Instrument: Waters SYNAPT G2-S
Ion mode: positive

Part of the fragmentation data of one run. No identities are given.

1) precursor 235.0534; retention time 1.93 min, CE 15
over 10%: [235.0536, 195.9708, 111.0899, 156.9591, 194.0906, 105.0714, 138.9459, 221.0680, 110.0833, 219.0086, 122.9548, 156.9543, 167.1269, 133.0086, 191.0998, 138.9512, 87.9903, 135.0086, 164.9666, 124.0873, 131.0119, 136.9686]

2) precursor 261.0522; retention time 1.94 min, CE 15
over 10%: [138.9480, 122.9574, 78.9847, 219.0100, 146.9912, 104.9464, 146.9546, 164.9644, 164.9808, 171.0264, 138.9750, 182.9878, 141.9579, 131.0123, 200.9976, 104.9666, 203.0753, 112.9801, 92.9999, 122.9528, 158.0670, 106.9441, 143.1905, 186.9844, 121.1231, 175.9857, 221.0078, 99.9847]

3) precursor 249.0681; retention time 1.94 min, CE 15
over 10%: [146.9567, 173.9940, 95.0480, 86.0610, 138.9485, 149.9787, 208.0226, 191.9717, 211.0601, 97.9798, 136.9667, 142.9156, 168.0198, 229.1161, 213.0497, 139.0869]

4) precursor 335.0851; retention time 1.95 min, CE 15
up to 10%: [163.9841, 159.0423, 201.9970, 81.0715, 78.9853, 176.9983, 321.1346]
over 10%: [138.9493, 261.0526, 122.9549, 219.0075, 164.9623, 200.9969, 262.0552, 156.9585, 190.9797, 140.9626, 162.9846, 220.9871, 194.9698, 139.9484, 131.0137, 136.9702, 202.9790, 146.9541, 79.0546, 190.9752, 188.9974]

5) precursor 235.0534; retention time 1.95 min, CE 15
over 10%: [235.0526, 138.9482, 106.0518, 178.9586, 206.0322, 194.9668, 138.9541, 195.0926, 194.0760, 135.0073, 78.9848, 114.1015, 155.1224, 169.0395, 146.0158, 151.0934, 201.0730, 94.0650, 156.9582, 115.9774, 136.8620, 194.9740, 165.0005, 157.9550, 177.9629, 152.1153]

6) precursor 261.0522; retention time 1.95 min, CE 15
over 10%: [78.9852, 162.9872, 104.9463, 261.0492, 79.0538, 250.0790, 144.9723, 146.9882, 188.9960, 134.9553, 138.9492, 152.0431, 195.1196, 220.0104, 164.9640, 122.9572, 189.0008, 138.9440, 124.9555, 178.9645, 123.9472, 162.9831, 122.9528, 120.9373, 200.9940, 172.9921, 176.0615, 82.0736]

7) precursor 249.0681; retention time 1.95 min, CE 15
over 10%: [140.9637, 112.0329, 152.1005, 152.9629, 156.1064, 106.9587, 231.0642, 131.0142, 140.1107, 177.1208, 190.9743, 111.0894, 96.0408, 209.0990, 153.0697, 219.0197, 122.0711, 210.0567]

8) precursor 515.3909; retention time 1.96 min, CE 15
over 10%: [115.0191, 87.0272, 143.0121, 89.0050, 378.0919, 55.0186, 498.5630, 268.0948, 161.0218, 490.3427, 124.9233, 226.0203, 66.9977, 457.7522, 356.1029, 469.3533, 83.9361, 257.1825, 302.9326, 475.3592, 263.8710, 109.8478, 176.0033, 446.3705, 472.3240, 91.9679, 59.0516, 73.9073]

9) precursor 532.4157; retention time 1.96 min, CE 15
up to 10%: [515.3940, 515.3813, 169.1878, 87.0264, 161.0254, 145.0115, 173.1801, 321.8236, 261.8172, 144.0179, 330.2006, 330.2108]
over 10%: [143.0135, 115.0201, 89.0050, 55.0191, 329.2019, 516.3924, 104.9992]

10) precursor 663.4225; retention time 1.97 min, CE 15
up to 10%: [609.3651, 607.3730, 384.1336]
over 10%: [495.2448, 439.1854, 551.3038, 607.3596, 327.0663, 663.4203, 383.1266, 496.2474, 552.3076, 608.3624, 440.1872]

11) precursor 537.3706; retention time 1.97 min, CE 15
up to 10%: [383.1227, 211.0526, 375.1483, 402.6776, 334.1896, 382.2381, 246.1373, 333.3616, 476.0962, 448.9040, 200.1370, 334.1620, 338.0660, 223.0564, 329.3057, 422.2373]
over 10%: [537.3698]

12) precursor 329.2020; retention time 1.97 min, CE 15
over 10%: [119.0854, 258.0807, 268.2577, 138.1029, 184.1029, 240.2646, 196.1037, 139.0823, 202.0867, 240.2583, 125.9857, 273.1606, 151.1088, 153.1466, 134.9927, 218.9723, 204.0507, 135.0772, 280.0567, 136.1087, 167.0087]

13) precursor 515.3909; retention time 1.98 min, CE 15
up to 10%: [133.0265, 330.2011, 91.0004, 73.0114, 329.2051, 364.1669, 380.0139, 461.2442, 144.0130, 329.1947, 117.0167, 145.0191, 301.2080, 145.0086, 216.0809, 233.2365, 115.0900]
over 10%: [115.0192, 89.0046, 143.0133, 87.0247, 55.0191, 105.0003, 116.0222, 337.0897, 116.0184]

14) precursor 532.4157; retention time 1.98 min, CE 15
up to 10%: [161.0218, 87.0268, 144.0151]
over 10%: [143.0129, 115.0196, 329.2015, 55.0196, 89.0050, 515.3928]

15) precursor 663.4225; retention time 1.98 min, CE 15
up to 10%: [384.1297, 328.0699, 497.2531, 608.3774]
over 10%: [495.2452, 439.1850, 551.3045, 607.3638, 663.4233, 383.1255, 496.2475, 327.0659, 440.1898, 552.3068, 608.3662]

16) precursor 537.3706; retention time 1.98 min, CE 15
up to 10%: [439.1774, 327.0685, 392.2051, 531.0741, 390.1040, 495.2377, 369.1836, 431.8712, 326.1386, 415.2188, 406.4338, 486.1918, 513.9741, 225.0684]
over 10%: [537.3704]

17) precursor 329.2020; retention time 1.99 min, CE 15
over 10%: [268.2562, 73.0108, 123.0912, 151.1118, 119.0853, 295.1411, 150.1004, 241.2673, 240.2592, 117.0651, 85.0765, 138.1002, 186.0845, 122.0527, 106.0645, 111.0902, 168.0185, 118.0026, 91.0571, 135.0916, 142.1004]

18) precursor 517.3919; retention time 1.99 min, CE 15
over 10%: [89.0065, 464.6539, 87.0250, 115.0213, 381.8545, 293.8667, 331.0709, 495.2112, 92.9831, 400.7805, 241.8324, 88.0306, 56.0270, 342.0103, 381.3869, 73.0115, 235.8574, 155.9657, 406.0574, 329.1848, 502.3923, 139.8961, 144.0165, 153.9870, 160.0791, 278.1499, 404.8295, 211.9902]

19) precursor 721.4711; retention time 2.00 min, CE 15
up to 10%: [583.7532, 261.0532, 439.0352, 572.8146, 704.1614, 401.3854]
over 10%: [721.4746, 683.5184, 495.2391, 440.1917, 439.1787, 312.7228, 496.2439, 442.9272, 421.7657, 490.5963, 621.5470, 521.3283, 500.2515, 89.0562, 528.5745, 589.0352, 665.8409, 190.8416, 672.0308, 670.1014, 375.0250, 686.3044]

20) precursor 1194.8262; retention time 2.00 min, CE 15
up to 10%: [551.3025, 665.4274, 608.3664]
over 10%: [663.4230, 664.4265, 607.3619]

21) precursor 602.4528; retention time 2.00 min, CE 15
over 10%: [71.0488, 347.8146, 344.2491, 88.0754, 457.2914, 495.2441, 471.1704, 573.4363, 355.3300, 283.2475, 452.7878, 469.1922, 514.6680, 311.1508, 183.9387, 180.8518, 602.4519, 197.0444, 281.1431, 560.9418, 204.2130, 255.2225, 336.0790, 482.9416, 384.3196, 487.8754, 513.3796, 575.4479]

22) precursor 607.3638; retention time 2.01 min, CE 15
up to 10%: [441.1931, 328.0722, 440.1970, 383.0547, 497.2525, 327.6678, 251.0433, 251.0364]
over 10%: [495.2440, 551.3062, 383.1271, 327.0663, 439.1820, 496.2457, 607.3635, 440.1852, 439.1913, 552.3030, 384.1300]

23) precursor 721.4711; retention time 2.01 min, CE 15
up to 10%: [496.2380, 563.1541, 608.3671, 665.4183, 384.1280]
over 10%: [721.4727, 663.4178, 551.2960, 209.1182, 496.2576, 603.4558, 607.3585, 495.2502, 439.1927, 176.0682, 439.1777, 706.4039, 365.2340, 663.5833, 664.4229, 588.4774, 531.3924, 532.6602]

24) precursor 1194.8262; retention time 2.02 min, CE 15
up to 10%: [608.3668, 551.3056, 665.4301, 531.3844, 680.4453]
over 10%: [663.4230, 664.4267, 607.3629]

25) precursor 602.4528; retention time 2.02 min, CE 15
over 10%: [88.0762, 163.1062, 135.0076, 201.8842, 321.0431, 143.0153, 524.4360, 481.8754, 518.9157, 470.8553, 334.7291]

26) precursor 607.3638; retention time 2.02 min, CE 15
up to 10%: [328.0686, 497.2471, 485.3154, 324.3215, 495.2224, 267.0508, 350.0966, 554.3160, 607.3568, 553.3159, 377.0184, 344.1253]
over 10%: [495.2443, 327.0656, 551.3040, 439.1871, 552.3078, 440.1857, 439.1766, 496.2515, 607.3704, 383.1277, 496.2394, 125.0431, 384.1237]

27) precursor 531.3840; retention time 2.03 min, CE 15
up to 10%: [55.0180, 330.2045, 515.3852, 106.9950, 515.3960, 89.0043, 268.1736, 87.0261, 305.7562, 77.0058, 97.1007, 177.0196, 69.0701]
over 10%: [143.0132, 104.9992, 115.0196, 329.2022, 345.1952, 161.0237, 531.3881, 516.3908]

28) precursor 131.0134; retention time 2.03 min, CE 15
over 10%: [64.2051, 86.7549, 115.3715, 72.2480, 62.1728, 78.9864]

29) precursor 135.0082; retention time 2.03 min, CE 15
over 10%: [128.5623, 133.0312, 116.1581]

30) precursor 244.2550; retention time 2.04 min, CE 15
up to 10%: [98.0559, 193.1371, 137.9037, 128.9099, 129.0981]
over 10%: [244.2565, 226.2427, 136.9690, 129.9533, 154.0009, 215.0192, 126.0887, 113.0727, 207.0306]

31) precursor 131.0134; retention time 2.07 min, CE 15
over 10%: [93.0015]

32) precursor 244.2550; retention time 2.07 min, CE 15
up to 10%: [173.0956, 221.1651, 226.2458, 114.9036]
over 10%: [244.2545, 220.0648, 78.9824, 227.2512, 124.0865, 129.0345, 156.0785, 158.0400, 211.0657, 123.9941]

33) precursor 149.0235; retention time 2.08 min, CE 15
over 10%: [78.0039, 93.9993, 93.0680, 149.0232, 128.9494, 120.0175, 77.0041]

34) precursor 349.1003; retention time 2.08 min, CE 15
over 10%: [219.0073, 122.9540, 162.9843, 261.0551, 138.9486, 164.9620, 79.0539, 190.9789, 220.2808, 156.9574, 60.0927, 102.8635, 140.9659, 188.9970, 123.8330, 246.2219, 105.1390, 261.0492, 176.9953, 172.0780, 159.0481, 53.9142, 178.9787, 106.9396, 190.1385, 242.1860, 62.9786, 300.1392]

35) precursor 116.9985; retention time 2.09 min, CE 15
over 10%: [89.4203, 79.7793, 102.5189, 103.7253, 79.3975, 54.6086, 87.1321]

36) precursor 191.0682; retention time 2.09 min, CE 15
up to 10%: [119.0159, 78.0099, 101.0022, 116.0168]
over 10%: [103.0198, 113.0032, 147.0466, 120.9950, 134.0923, 131.0143, 134.0306, 103.0036, 133.0285, 158.0345, 130.0310, 111.0078, 123.0130, 92.9988, 74.0113, 141.0322, 150.0943, 156.1419, 160.0478, 117.0324, 116.9993, 86.9898, 126.1005, 114.9551]

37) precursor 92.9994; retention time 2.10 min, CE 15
over 10%: [79.8859]

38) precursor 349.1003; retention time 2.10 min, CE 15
up to 10%: [120.0413, 331.2286, 221.0104, 194.9754, 123.9517, 178.9762, 148.9686, 176.9967]
over 10%: [219.0077, 138.9501, 122.9554, 164.9621, 261.0531, 162.9834, 190.9787, 200.9978, 156.9581, 220.0055, 202.0019, 140.9631, 221.0019, 146.9515, 172.9672, 262.0545, 78.9829, 182.9895, 198.9780, 156.9546]

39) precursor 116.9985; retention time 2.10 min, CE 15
over 10%: [60.6995, 61.1753, 116.9946, 117.0001]

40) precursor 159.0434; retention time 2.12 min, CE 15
over 10%: [149.1975, 62.9906, 78.9841, 116.9975, 84.1155, 131.1657, 55.9262, 95.9839, 118.0044, 129.0341, 146.1698, 91.8652, 123.0737, 149.0285, 69.9322, 153.9350, 61.0120, 94.8702, 85.9637, 63.0042, 115.8553, 127.0307, 131.0146, 103.9672, 123.0247, 149.9585, 50.9613, 114.0373]

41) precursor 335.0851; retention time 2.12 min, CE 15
up to 10%: [188.9973, 148.9693, 190.9804, 262.0541, 174.9818, 166.9441, 104.9452, 131.0157, 140.9465, 116.9973, 177.0011]
over 10%: [138.9485, 261.0525, 219.0067, 122.9552, 164.9636, 156.9585, 162.9847, 194.9716, 159.0434, 220.0087, 200.9963, 78.9842, 140.9636, 139.9483, 202.9763, 190.9747, 79.0546]

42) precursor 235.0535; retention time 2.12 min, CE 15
over 10%: [138.9473, 156.9587, 217.0425, 125.0308, 166.0731, 223.1335, 176.9642, 148.1520, 159.0418, 120.0807, 152.9683, 103.0187, 146.9576, 164.1151, 138.9539, 190.9774, 139.9451, 192.1299, 162.1252, 219.0062, 164.9638, 99.9963, 145.9298]

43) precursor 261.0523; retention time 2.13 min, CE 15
over 10%: [122.9532, 146.9525, 138.9475, 139.9506, 78.9848, 159.1164, 156.9592, 170.9897, 123.9554, 147.0090, 98.9754, 135.0094, 135.9510, 207.9945, 136.9683, 230.0565, 169.0611, 176.9968, 140.9423, 136.0097, 123.0117, 147.9519, 200.9993, 219.0564, 139.0183, 147.9874, 164.9612, 182.9863]

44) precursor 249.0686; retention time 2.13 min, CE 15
over 10%: [156.9582, 158.0072, 122.9550, 192.1089, 195.1223, 249.0706, 174.9823]

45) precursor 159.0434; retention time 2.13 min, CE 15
up to 10%: [101.0037, 116.0181, 111.0245, 91.0008, 103.0168]
over 10%: [116.9990, 131.0133, 113.0032, 78.9845, 159.0420, 129.0352, 62.9909, 89.0042, 93.0008, 106.9825, 141.0349, 119.0123, 103.0206, 118.9935, 85.0100, 145.0270, 116.9924, 79.0528, 86.9893, 87.0252, 143.0624, 117.0355, 123.0786]

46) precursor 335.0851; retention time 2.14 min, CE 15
up to 10%: [188.9983, 140.9481, 192.9730, 172.9664, 78.9845, 146.9521, 164.9758]
over 10%: [138.9491, 261.0527, 219.0085, 164.9627, 162.9837, 156.9575, 190.9766, 200.9967, 220.9858, 140.9642, 159.0434, 81.0693, 122.9542, 262.0535, 116.9990, 220.0076, 79.0540, 139.9475, 202.9765, 194.9717, 245.0209]

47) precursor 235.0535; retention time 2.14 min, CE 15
up to 10%: [167.9401, 194.0904, 218.0496, 159.0445]
over 10%: [138.9486, 156.9568, 235.0575, 139.9502, 122.9549, 177.0931, 120.9389, 140.9423, 166.9404, 146.9546, 132.9481, 215.8110, 127.0181, 140.9631, 192.1302, 136.0950, 168.9350, 183.9934, 202.0832, 219.0111, 164.9613, 150.0994, 159.0932, 165.0335]

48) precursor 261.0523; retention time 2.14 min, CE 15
over 10%: [122.9550, 138.9503, 125.0698, 177.0030, 148.9526, 230.0897, 174.9810, 178.1318, 208.9823, 177.9600, 146.9526, 162.9823, 188.9997, 140.9429, 104.9431, 219.0110, 69.0458, 139.1654, 156.9603, 192.1694, 164.9639, 123.0883, 147.0819, 78.9838, 161.0735, 176.9923, 245.0829, 191.9789]

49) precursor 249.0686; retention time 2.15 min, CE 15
over 10%: [125.0897, 116.9946, 162.0900, 143.0764, 183.0703, 117.0154, 201.9959, 206.0792, 249.0713, 178.9926]

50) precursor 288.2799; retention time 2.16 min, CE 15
up to 10%: [123.0902, 144.9805, 197.0444, 204.0805]
over 10%: [288.2804, 285.1406, 216.2021, 140.9940, 195.0485, 270.2713, 217.7692, 107.0865, 158.9402, 271.2818, 194.0474]

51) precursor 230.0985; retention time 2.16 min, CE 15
over 10%: [138.9850, 159.0471, 108.9741, 140.9660, 197.0759, 67.0537, 213.1097, 139.1246, 135.0099, 88.0943, 73.0101, 126.0740, 62.9903, 113.0039, 117.0366, 140.9864, 217.0856, 111.0522, 129.0660]
